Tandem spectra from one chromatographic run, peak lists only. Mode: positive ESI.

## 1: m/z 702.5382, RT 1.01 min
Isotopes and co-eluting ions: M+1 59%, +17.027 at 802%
[184.0774:100]
[376.2354:20]
[561.5054:20]
[648.5044:20]
[41.0343:10]
[59.0739:10]
[107.0596:10]
[153.8645:10]
[194.9296:10]
[209.0305:10]
[213.2679:10]
[218.8868:10]
[227.7639:10]
[233.1745:10]
[278.2362:10]
[299.7925:10]
[302.9617:10]
[304.6789:10]
[306.9941:10]
[326.3209:10]
[371.4475:10]
[376.7917:10]
[389.8471:10]
[393.3764:10]
[452.2907:10]
[456.7040:10]
[468.4162:10]
[486.0379:10]
[514.9891:10]
[515.4357:10]
[527.6088:10]
[548.4940:10]
[561.3688:10]
[578.3845:10]
[579.3854:10]
[585.7012:10]

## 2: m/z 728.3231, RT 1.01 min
[184.0774:100]
[587.5393:7]
[413.9502:5]
[656.8736:5]
[702.5274:5]
[710.4840:5]
[69.0236:2]
[114.0391:2]
[124.9844:2]
[135.9769:2]
[142.8176:2]
[144.9822:2]
[189.1823:2]
[193.0427:2]
[195.0709:2]
[202.9853:2]
[207.2442:2]
[228.1353:2]
[233.9821:2]
[234.2250:2]
[240.9292:2]
[264.2823:2]
[281.8556:2]
[339.3036:2]
[344.8399:2]
[350.9317:2]
[373.2455:2]
[380.3190:2]
[400.8792:2]
[435.7346:2]
[448.8065:2]
[455.3415:2]
[459.2966:2]
[463.3383:2]
[472.3481:2]
[484.2611:2]

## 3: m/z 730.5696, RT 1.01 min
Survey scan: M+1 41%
[184.0793:100]
[730.5677:91]
[86.0975:2]

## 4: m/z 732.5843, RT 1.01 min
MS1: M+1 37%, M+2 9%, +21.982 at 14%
[732.5862:100]
[184.0812:90]
[730.5677:9]
[185.0798:1]
[86.0975:1]

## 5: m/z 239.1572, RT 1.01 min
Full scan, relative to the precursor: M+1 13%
[45.0335:100]
[79.0548:33]
[89.0593:33]
[95.0891:33]
[109.0581:33]
[130.0675:33]
[152.0881:33]
[155.1678:33]
[172.0857:33]
[183.0682:33]
[155.8864:29]
[159.1423:29]
[161.0735:29]
[161.2109:29]
[162.9643:29]
[163.9327:29]
[165.1351:29]
[165.9126:29]
[167.0532:29]
[167.8315:29]
[168.9969:29]
[169.9410:29]
[170.9685:29]
[177.0844:29]
[179.0592:29]
[179.9856:29]
[184.9938:29]
[187.8837:29]
[194.1279:29]
[197.0900:29]
[197.8503:29]
[200.0685:29]
[200.8943:29]
[201.0457:29]
[209.1890:29]
[214.8861:29]

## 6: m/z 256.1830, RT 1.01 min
[89.0606:100]
[45.0354:100]
[133.0933:13]
[112.0503:8]
[44.9091:4]
[60.0784:4]
[62.9061:4]
[63.9312:4]
[88.0753:4]
[109.8653:4]
[127.9731:4]
[153.8942:4]
[208.2185:4]
[222.1634:4]
[164.0299:4]
[165.0918:4]
[173.8879:4]
[175.1392:4]
[176.1245:4]
[177.1218:4]
[180.9504:4]
[182.8686:4]
[183.0093:4]
[184.0583:4]
[186.9390:4]
[189.8730:4]
[190.7979:4]
[191.8340:4]
[192.0910:4]
[193.0700:4]
[194.0809:4]
[195.0199:4]
[196.1205:4]
[196.9026:4]
[198.1786:4]
[199.9751:4]

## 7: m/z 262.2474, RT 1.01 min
[200.2077:100]
[234.0896:50]
[239.9812:50]
[43.0065:25]
[59.0027:25]
[73.0289:25]
[77.0595:25]
[88.0766:25]
[89.0659:25]
[104.0262:25]
[105.0738:25]
[107.0901:25]
[113.0134:25]
[113.9506:25]
[119.0225:25]
[142.1332:25]
[142.8260:25]
[143.0528:25]
[144.0851:25]
[145.1007:25]
[146.0655:25]
[171.1265:25]
[194.2082:25]
[201.1593:25]
[202.0613:25]
[210.9060:25]
[233.7650:25]
[185.8492:21]
[188.1631:21]
[190.9843:21]
[191.2155:21]
[193.0349:21]
[193.8206:21]
[200.0308:21]
[202.8512:21]
[204.1282:21]

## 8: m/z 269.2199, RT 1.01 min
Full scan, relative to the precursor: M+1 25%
[109.1006:100]
[137.0607:100]
[59.0340:50]
[69.0353:50]
[76.8918:50]
[79.0510:50]
[81.0756:50]
[83.0949:50]
[91.0343:50]
[112.0399:50]
[123.0594:50]
[128.8379:50]
[136.0687:50]
[139.0686:50]
[175.0927:50]
[178.1201:50]
[183.1975:50]
[206.1128:50]
[210.1006:50]
[242.9797:50]
[251.7946:50]
[262.2506:50]
[176.1991:43]
[176.9255:43]
[177.9664:43]
[179.9140:43]
[181.0903:43]
[185.0702:43]
[186.1060:43]
[187.2350:43]
[189.9641:43]
[191.0523:43]
[195.2103:43]
[195.9827:43]
[196.9756:43]
[198.1212:43]

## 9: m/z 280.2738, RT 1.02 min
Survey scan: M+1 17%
[149.0256:100]
[150.0326:93]
[57.0713:28]
[202.0553:19]
[201.0497:10]
[101.0605:4]
[41.0388:3]
[58.0769:3]
[121.0333:3]
[43.0194:2]
[55.0563:2]
[56.0492:2]
[59.0491:2]
[95.0918:2]
[114.0961:2]
[122.0326:2]
[136.0654:2]
[106.9171:1]
[107.0930:1]
[108.0551:1]
[111.9269:1]
[115.9954:1]
[119.1114:1]
[124.0858:1]
[128.0399:1]
[129.0581:1]
[164.0965:1]
[169.9117:1]
[172.0452:1]
[174.0640:1]
[174.8399:1]
[178.0920:1]
[182.2325:1]
[190.9629:1]
[191.1164:1]
[194.7903:1]

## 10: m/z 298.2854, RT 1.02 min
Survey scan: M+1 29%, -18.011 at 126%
[280.2770:100]
[55.0542:63]
[136.0638:47]
[56.0492:46]
[262.2643:42]
[67.0576:32]
[69.0703:32]
[81.0718:32]
[95.0877:32]
[250.2627:32]
[83.0860:26]
[91.0584:26]
[93.0730:26]
[107.0858:26]
[79.0573:19]
[97.1060:19]
[109.1050:19]
[121.1075:19]
[149.0307:19]
[57.0724:13]
[60.0468:13]
[82.0758:13]
[150.0309:13]
[260.2449:13]
[281.8415:13]
[108.0784:6]
[111.0676:6]
[117.0832:6]
[119.0853:6]
[119.8872:6]
[122.0900:6]
[123.1217:6]
[127.0194:6]
[132.0286:6]
[135.1114:6]
[137.1018:6]

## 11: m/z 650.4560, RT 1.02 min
[184.0774:100]
[650.4528:52]
[473.2374:21]
[510.4354:21]
[158.0097:10]
[183.9535:10]
[185.0836:10]
[194.0555:10]
[200.9123:10]
[262.2506:10]
[266.2600:10]
[268.1990:10]
[272.9124:10]
[274.2862:10]
[275.2646:10]
[280.2676:10]
[283.2612:10]
[285.0498:10]
[286.3492:10]
[298.3513:10]
[333.3730:10]
[334.2743:10]
[338.8145:10]
[342.0895:10]
[351.3794:10]
[352.8192:10]
[369.7755:10]
[371.4123:10]
[449.0835:10]
[449.5065:10]
[451.4513:10]
[476.1799:10]
[487.3618:10]
[518.6505:10]
[531.4184:10]
[538.9122:10]

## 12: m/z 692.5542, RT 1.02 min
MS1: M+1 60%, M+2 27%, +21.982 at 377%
[184.0755:100]
[692.5541:50]
[263.9969:20]
[300.9300:20]
[377.8372:20]
[474.1550:20]
[660.4841:20]
[136.0589:10]
[140.9878:10]
[149.9104:10]
[162.0613:10]
[163.9255:10]
[165.0502:10]
[170.0729:10]
[186.0830:10]
[186.2211:10]
[186.7930:10]
[189.2365:10]
[197.9294:10]
[205.2099:10]
[206.8135:10]
[267.2677:10]
[271.3359:10]
[302.8150:10]
[353.3580:10]
[364.3823:10]
[382.8227:10]
[383.1692:10]
[386.9666:10]
[470.5569:10]
[480.1504:10]
[487.8397:10]
[489.6603:10]
[524.3181:10]
[528.4969:10]
[551.3612:10]

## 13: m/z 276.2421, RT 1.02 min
[258.2289:100]
[117.0726:62]
[105.0724:62]
[91.0571:55]
[84.0805:54]
[86.0989:29]
[159.1246:27]
[57.0713:25]
[88.0766:19]
[129.0757:18]
[100.1162:17]
[106.0876:14]
[119.0900:14]
[202.1673:14]
[70.0679:11]
[89.0805:11]
[93.0717:11]
[108.0946:11]
[143.0932:11]
[42.0351:8]
[69.0669:8]
[81.0705:8]
[102.0945:8]
[107.0902:8]
[131.0905:8]
[158.0999:8]
[44.0505:6]
[58.0737:6]
[71.0702:6]
[77.0398:6]
[90.0848:6]
[103.0624:6]
[115.0605:6]
[128.0766:6]
[130.0820:6]
[145.1583:6]

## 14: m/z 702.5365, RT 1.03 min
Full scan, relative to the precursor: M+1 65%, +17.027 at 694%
[184.0794:100]
[702.5389:61]
[561.5223:28]
[276.3010:13]
[86.0963:9]
[173.9454:9]
[230.9096:9]
[234.9915:9]
[258.2266:9]
[311.9264:9]
[337.7626:9]
[375.3937:9]
[410.8367:9]
[480.4001:9]
[547.4875:9]
[360.7351:4]
[361.0155:4]
[363.2352:4]
[366.1418:4]
[369.9811:4]
[371.1444:4]
[373.1072:4]
[375.1623:4]
[375.7968:4]
[376.2301:4]
[377.1220:4]
[378.1461:4]
[379.0431:4]
[383.7032:4]
[385.9529:4]
[392.1205:4]
[402.3693:4]
[407.9250:4]
[420.2014:4]
[421.1988:4]
[421.8423:4]

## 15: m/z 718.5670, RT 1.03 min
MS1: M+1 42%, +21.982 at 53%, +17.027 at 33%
[184.0775:100]
[718.5762:75]
[577.5300:11]
[86.0989:2]
[556.5480:1]
[482.3396:1]
[576.5273:1]

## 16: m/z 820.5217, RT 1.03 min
[184.0775:100]
[718.5611:57]
[679.5861:26]
[577.5401:11]
[765.5947:7]
[793.4960:7]
[86.0976:5]
[185.0875:5]
[226.8466:5]
[379.2018:5]
[384.9817:5]
[526.3090:5]
[593.3278:5]
[749.4305:5]
[761.5054:5]
[802.5916:5]
[803.5554:5]
[818.0535:5]
[312.1275:2]
[321.3742:2]
[322.0598:2]
[323.2690:2]
[325.9048:2]
[329.3976:2]
[337.3701:2]
[337.7833:2]
[337.9486:2]
[339.6766:2]
[340.3089:2]
[346.3214:2]
[348.7790:2]
[353.1072:2]
[353.8576:2]
[364.2832:2]
[628.7059:2]
[631.4504:2]

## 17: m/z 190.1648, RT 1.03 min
[77.0410:100]
[65.0826:50]
[91.0585:50]
[93.0215:50]
[98.0598:50]
[103.0368:50]
[105.0724:50]
[119.0256:50]
[120.0566:50]
[131.0342:50]
[145.8636:50]
[163.0469:50]
[171.1634:50]
[177.8971:50]
[190.1637:50]
[126.8311:43]
[127.0496:43]
[127.9064:43]
[128.1434:43]
[129.0182:43]
[133.0885:43]
[133.8955:43]
[134.1070:43]
[137.0015:43]
[142.0913:43]
[143.0495:43]
[144.0851:43]
[146.0673:43]
[146.9876:43]
[148.0853:43]
[149.0497:43]
[150.9654:43]
[159.0289:43]
[161.7985:43]
[162.0722:43]
[166.0267:43]

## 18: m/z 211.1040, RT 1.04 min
[211.1021:100]
[43.0554:28]
[59.0491:28]
[81.0769:28]
[98.9874:28]
[114.8781:28]
[44.0617:14]
[65.0384:14]
[95.0878:14]
[121.8511:14]
[152.0518:14]
[165.0738:14]
[193.1033:14]
[194.0712:14]
[128.8970:12]
[129.1156:12]
[130.0740:12]
[131.0535:12]
[134.9922:12]
[135.1245:12]
[139.0571:12]
[140.0499:12]
[140.9294:12]
[141.9574:12]
[144.0800:12]
[145.0669:12]
[146.0860:12]
[147.9587:12]
[149.1338:12]
[150.9292:12]
[151.0863:12]
[158.1670:12]
[158.8854:12]
[159.0148:12]
[159.8719:12]
[161.8557:12]

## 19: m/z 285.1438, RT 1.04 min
[214.1082:100]
[69.0353:71]
[83.0501:53]
[85.0316:53]
[121.0658:53]
[268.0979:53]
[45.0316:36]
[55.0573:36]
[61.0288:36]
[93.0758:36]
[129.0534:36]
[179.7878:36]
[189.9467:36]
[111.0810:18]
[112.0295:18]
[112.9895:18]
[117.0574:18]
[123.0610:18]
[123.8496:18]
[135.0624:18]
[137.0426:18]
[150.0516:18]
[151.1140:18]
[152.0396:18]
[153.0898:18]
[159.0981:18]
[186.1099:18]
[187.8529:18]
[189.0510:18]
[190.8251:18]
[190.9941:18]
[196.8613:18]
[201.0040:18]
[209.9215:18]
[210.0518:18]
[211.1001:18]

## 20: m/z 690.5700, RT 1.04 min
[549.5019:100]
[184.0794:88]
[89.0580:30]
[90.1181:30]
[176.1936:30]
[528.5166:30]
[681.1660:30]
[159.0981:15]
[162.1062:15]
[167.8243:15]
[168.9769:15]
[169.8623:15]
[175.1002:15]
[177.8503:15]
[179.9480:15]
[184.9480:15]
[186.7796:15]
[207.8983:15]
[211.1307:15]
[211.9217:15]
[222.2368:15]
[225.2471:15]
[233.7372:15]
[363.9855:15]
[367.9538:15]
[388.3947:15]
[391.3138:15]
[392.8778:15]
[396.6893:15]
[476.8428:15]
[483.9335:15]
[492.3886:15]
[493.2559:15]
[500.4075:15]
[508.1331:15]
[514.2784:15]

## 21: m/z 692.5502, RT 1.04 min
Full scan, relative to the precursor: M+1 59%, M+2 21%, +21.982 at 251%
[184.0756:100]
[341.9805:16]
[387.0359:16]
[551.5232:16]
[136.0360:8]
[143.1823:8]
[172.9053:8]
[175.1040:8]
[179.0706:8]
[183.9059:8]
[207.1492:8]
[209.9826:8]
[211.1634:8]
[214.7935:8]
[216.7961:8]
[245.9131:8]
[255.7574:8]
[257.1911:8]
[299.8145:8]
[327.0856:8]
[328.6991:8]
[336.6606:8]
[360.1748:8]
[362.9272:8]
[382.6799:8]
[383.0676:8]
[452.4583:8]
[462.2199:8]
[465.1554:8]
[465.4313:8]
[468.2431:8]
[472.4217:8]
[485.0410:8]
[486.3139:8]
[487.5885:8]
[505.2069:8]

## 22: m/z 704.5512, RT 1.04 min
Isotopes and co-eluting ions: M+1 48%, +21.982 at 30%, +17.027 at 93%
[184.0775:100]
[704.5556:50]
[563.5255:4]
[86.1015:2]
[100.9123:2]
[162.9303:2]
[334.1435:2]
[379.0732:2]
[550.5137:2]
[602.7515:2]

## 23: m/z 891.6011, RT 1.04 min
[184.0813:100]
[704.5444:67]
[110.8530:17]
[185.0856:17]
[600.3904:17]
[832.3732:17]
[217.8133:9]
[227.8043:9]
[251.9040:9]
[270.7068:9]
[312.1647:9]
[324.7160:9]
[336.6684:9]
[342.0689:9]
[344.1567:9]
[364.6642:9]
[368.7900:9]
[373.3760:9]
[381.6688:9]
[383.9979:9]
[387.4453:9]
[390.8136:9]
[398.8055:9]
[409.6753:9]
[417.0213:9]
[426.9377:9]
[434.1902:9]
[436.9061:9]
[442.3959:9]
[455.6986:9]
[463.3900:9]
[479.4365:9]
[480.2769:9]
[495.4964:9]
[499.7098:9]
[509.7690:9]

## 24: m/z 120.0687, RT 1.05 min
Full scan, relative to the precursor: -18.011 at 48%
[60.0457:100]
[42.0342:44]
[43.0185:9]
[70.0302:3]
[103.0581:2]
[56.0503:1]

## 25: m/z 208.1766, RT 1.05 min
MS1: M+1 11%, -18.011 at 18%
[208.1760:100]
[91.0571:55]
[193.1541:46]
[59.0513:18]
[192.1436:13]
[120.0828:10]
[117.0757:9]
[190.1676:8]
[69.0704:8]
[178.1258:8]
[45.0354:4]
[75.0459:4]
[103.0581:4]
[131.0857:4]
[134.1021:4]
[41.0424:2]
[52.0737:2]
[55.0219:2]
[57.0320:2]
[60.0457:2]
[65.0395:2]
[74.0666:2]
[77.0422:2]
[87.0456:2]
[106.0673:2]
[109.0522:2]
[115.0544:2]
[119.0731:2]
[121.0318:2]
[98.0681:1]
[99.0419:1]
[103.8572:1]
[105.0782:1]
[105.8879:1]
[107.0509:1]
[110.0613:1]

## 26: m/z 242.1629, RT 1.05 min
[91.0558:100]
[120.0828:25]
[57.0724:8]
[71.0868:8]
[95.0864:8]
[102.0903:8]
[103.0596:8]
[105.0710:8]
[123.0547:8]
[208.1861:8]
[212.2491:8]
[224.1474:8]
[106.0413:4]
[113.0807:4]
[121.0673:4]
[122.0978:4]
[125.1589:4]
[129.0773:4]
[133.8695:4]
[135.1359:4]
[137.9093:4]
[138.0282:4]
[138.8699:4]
[140.1730:4]
[141.0479:4]
[142.1583:4]
[145.8211:4]
[153.0638:4]
[169.0646:4]
[182.9675:4]
[185.7918:4]
[185.9891:4]
[186.2307:4]
[190.1695:4]
[192.1378:4]
[193.1560:4]

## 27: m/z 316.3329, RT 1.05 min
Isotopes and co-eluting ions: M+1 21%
[316.3326:100]
[106.0890:12]
[88.0779:8]
[298.3150:8]
[70.0667:6]
[85.1029:6]
[55.0552:4]
[57.0713:4]
[71.0868:4]
[102.0945:4]
[117.0741:4]
[123.1171:4]
[191.1553:4]
[212.2491:4]
[256.1171:4]
[271.0907:4]
[48.9183:2]
[101.0747:2]
[109.1051:2]
[109.9081:2]
[116.0515:2]
[122.0093:2]
[124.0780:2]
[125.1181:2]
[143.9974:2]
[144.8892:2]
[145.9569:2]
[150.1704:2]
[157.0748:2]
[158.0822:2]
[167.9518:2]
[168.0993:2]
[169.0829:2]
[196.0556:2]
[198.0798:2]
[198.2361:2]

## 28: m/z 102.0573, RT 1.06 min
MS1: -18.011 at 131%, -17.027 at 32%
[43.0194:100]
[60.0447:83]
[41.0397:27]
[42.0333:20]
[46.0282:5]
[56.0503:5]
[57.0363:5]
[58.0683:5]
[72.0856:5]
[85.0316:5]
[44.0533:3]
[55.0479:3]
[61.0485:3]
[74.0630:3]
[79.0635:3]
[84.0392:3]
[41.9095:2]
[44.9571:2]
[46.9289:2]
[47.0396:2]
[48.9065:2]
[53.9998:2]
[54.9218:2]
[59.0383:2]
[62.0674:2]
[65.0735:2]
[65.9128:2]
[67.9328:2]
[69.9867:2]
[70.9707:2]
[73.9348:2]
[75.0240:2]
[79.9545:2]
[86.0076:2]
[87.1151:2]
[88.0845:2]

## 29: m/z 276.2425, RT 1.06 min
[117.0711:100]
[258.2266:95]
[84.0818:78]
[105.0724:68]
[91.0558:46]
[100.1148:33]
[43.0554:33]
[86.0976:33]
[159.1193:24]
[55.0552:23]
[88.0792:21]
[143.0898:20]
[57.0692:17]
[129.0709:15]
[119.0900:14]
[89.0818:12]
[106.0861:12]
[42.0342:10]
[70.0691:10]
[107.0945:10]
[108.0902:10]
[158.0998:10]
[71.0880:8]
[81.0693:8]
[102.0945:8]
[112.1143:8]
[131.0889:8]
[185.1391:8]
[186.1272:8]
[201.1534:8]
[202.1613:8]
[216.1881:8]
[232.2655:8]
[44.0505:5]
[58.0651:5]
[92.0644:5]

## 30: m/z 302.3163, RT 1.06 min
[302.3140:100]
[276.2940:28]
[57.0713:17]
[69.0365:17]
[88.0779:17]
[284.3125:17]
[48.9635:11]
[81.0705:11]
[83.0514:11]
[91.0598:11]
[102.0931:11]
[105.0580:11]
[106.0905:11]
[117.0726:11]
[121.0658:11]
[165.0124:11]
[258.2334:11]
[71.0868:6]
[93.0785:6]
[97.8720:6]
[99.0447:6]
[100.9080:6]
[103.0196:6]
[107.1411:6]
[109.0611:6]
[111.0455:6]
[118.8478:6]
[123.1155:6]
[129.0534:6]
[130.0659:6]
[133.9508:6]
[138.0926:6]
[143.0714:6]
[145.0804:6]
[150.9153:6]
[159.1228:6]

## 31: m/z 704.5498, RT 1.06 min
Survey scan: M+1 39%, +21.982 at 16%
[184.0775:100]
[704.5443:60]
[563.5188:3]
[86.0963:1]
[125.0033:1]
[292.3087:1]
[302.3311:1]
[309.9933:1]
[373.8486:1]
[495.4244:1]
[683.6367:1]
[686.8815:1]
[702.3489:1]

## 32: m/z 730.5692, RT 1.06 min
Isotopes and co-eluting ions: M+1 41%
[184.0794:100]
[730.5680:97]
[86.1002:1]

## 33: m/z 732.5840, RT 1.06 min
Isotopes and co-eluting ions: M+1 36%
[732.5826:100]
[184.0794:98]
[730.5680:4]

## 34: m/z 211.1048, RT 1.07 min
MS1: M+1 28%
[211.1043:100]
[194.0792:8]
[184.0986:4]
[59.0524:3]
[60.0545:3]
[98.9889:3]
[44.0506:2]
[67.0531:2]
[81.0744:2]
[82.0644:2]
[117.0438:2]
[167.0733:2]
[196.1227:2]
[107.0873:1]
[108.0479:1]
[109.0743:1]
[110.0806:1]
[112.0891:1]
[115.8927:1]
[118.0510:1]
[118.9367:1]
[119.9751:1]
[121.0582:1]
[122.1010:1]
[122.9800:1]
[125.1056:1]
[125.9969:1]
[127.8716:1]
[128.9641:1]
[129.8418:1]
[134.1641:1]
[135.0707:1]
[136.1000:1]
[137.0723:1]
[138.0613:1]
[140.0533:1]

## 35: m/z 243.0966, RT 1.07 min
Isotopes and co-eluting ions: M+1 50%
[172.0914:100]
[198.0720:67]
[243.0961:44]
[200.0866:16]
[91.0572:9]
[135.0805:9]
[226.0938:9]
[92.0604:7]
[118.0678:7]
[130.0708:7]
[170.0841:7]
[180.1103:7]
[216.0850:7]
[41.0389:4]
[46.0359:4]
[55.0198:4]
[57.9870:4]
[67.0554:4]
[69.0727:4]
[77.0398:4]
[82.0275:4]
[95.0864:4]
[125.0694:4]
[134.1039:4]
[137.1826:4]
[145.0839:4]
[149.0875:4]
[152.1108:4]
[167.0715:4]
[168.1067:4]
[171.0661:4]
[197.0882:4]
[215.2141:4]
[225.1544:4]
[119.0962:2]
[121.0736:2]

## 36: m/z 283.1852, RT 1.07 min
[89.0620:100]
[45.0326:79]
[69.0727:60]
[114.9656:60]
[136.0672:60]
[43.0195:40]
[48.0718:40]
[57.0714:40]
[85.1042:40]
[91.0559:40]
[95.0892:40]
[109.0699:40]
[111.0485:40]
[122.0746:40]
[124.1470:40]
[151.1089:40]
[167.0970:40]
[174.8215:40]
[197.9474:40]
[207.9957:40]
[223.9772:40]
[254.0724:40]
[256.2770:40]
[273.9398:40]
[133.0967:21]
[135.1050:21]
[137.0674:21]
[138.0729:21]
[138.8253:21]
[157.9675:21]
[166.9716:21]
[167.9173:21]
[171.0532:21]
[172.0804:21]
[173.1254:21]
[173.8584:21]

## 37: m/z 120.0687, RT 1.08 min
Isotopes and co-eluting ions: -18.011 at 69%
[60.0458:100]
[42.0361:38]
[43.0204:5]
[56.0546:3]
[65.0429:3]
[70.0303:3]
[74.0594:3]
[77.0423:3]
[102.0634:3]
[44.9685:1]
[61.0255:1]
[63.9729:1]
[83.9208:1]
[91.0545:1]
[92.0563:1]
[93.9374:1]
[103.0568:1]
[118.0693:1]
[41.0281:1]
[44.0562:1]
[48.0338:1]
[50.0404:1]
[52.0829:1]
[53.0396:1]
[53.8956:1]
[57.0374:1]
[62.0563:1]
[63.0947:1]
[76.0831:1]
[80.0451:1]
[81.0352:1]
[84.9850:1]
[87.8631:1]
[90.0155:1]
[91.9094:1]
[93.0487:1]

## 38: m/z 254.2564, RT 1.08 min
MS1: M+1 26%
[60.0447:100]
[59.0492:67]
[73.0302:67]
[87.0483:33]
[95.0686:33]
[99.8816:33]
[124.0499:33]
[138.0267:33]
[151.9081:33]
[195.9279:33]
[206.0586:33]
[220.7603:33]
[236.0873:33]
[163.8466:29]
[164.0841:29]
[167.0461:29]
[169.0848:29]
[170.9797:29]
[173.1532:29]
[174.9367:29]
[176.9743:29]
[177.0865:29]
[180.1971:29]
[181.1056:29]
[182.2061:29]
[186.2155:29]
[188.9275:29]
[189.8287:29]
[190.8622:29]
[192.1165:29]
[193.7993:29]
[195.0574:29]
[196.0538:29]
[196.8358:29]
[198.0720:29]
[199.8959:29]

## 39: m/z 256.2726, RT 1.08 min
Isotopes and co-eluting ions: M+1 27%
[45.0354:100]
[89.0620:81]
[71.0845:11]
[102.0946:11]
[60.0850:5]
[88.0754:5]
[114.0587:5]
[123.0564:5]
[133.0935:5]
[153.0534:5]
[154.0618:5]
[156.1639:5]
[192.9941:5]
[200.1582:5]
[163.1152:5]
[164.9403:5]
[167.0007:5]
[174.0772:5]
[175.1171:5]
[175.8935:5]
[177.8016:5]
[181.8591:5]
[182.0336:5]
[183.1026:5]
[183.8965:5]
[184.9385:5]
[189.0608:5]
[191.9296:5]
[195.1241:5]
[196.1128:5]
[196.2368:5]
[197.0231:5]
[197.9257:5]
[198.9710:5]
[199.1633:5]
[204.7856:5]

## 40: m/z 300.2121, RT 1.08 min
[89.0594:100]
[45.0326:38]
[282.2903:25]
[69.0681:16]
[81.0718:16]
[56.0514:12]
[133.0935:12]
[252.2902:12]
[264.2735:12]
[55.0563:8]
[57.0703:8]
[58.0662:8]
[67.0588:8]
[70.0703:8]
[71.0880:8]
[82.0708:8]
[83.0912:8]
[87.0457:8]
[95.0864:8]
[97.1019:8]
[107.0873:8]
[168.1195:8]
[177.1108:8]
[43.0545:4]
[80.9125:4]
[86.0533:4]
[91.0559:4]
[93.0677:4]
[104.0722:4]
[109.1066:4]
[121.1123:4]
[135.1229:4]
[136.0606:4]
[149.0892:4]
[152.0432:4]
[171.0606:4]

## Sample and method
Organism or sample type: Homo sapiens
Instrument: ABI Sciex 6600 TripleTOF
Sample: genotype: wild type; material: breast cancer cells; strain: MCF-7; chromatography: Reversed phase; ACQUITY UPLC BEH Amide (100 x 2.1mm,1.7um)
Dataset: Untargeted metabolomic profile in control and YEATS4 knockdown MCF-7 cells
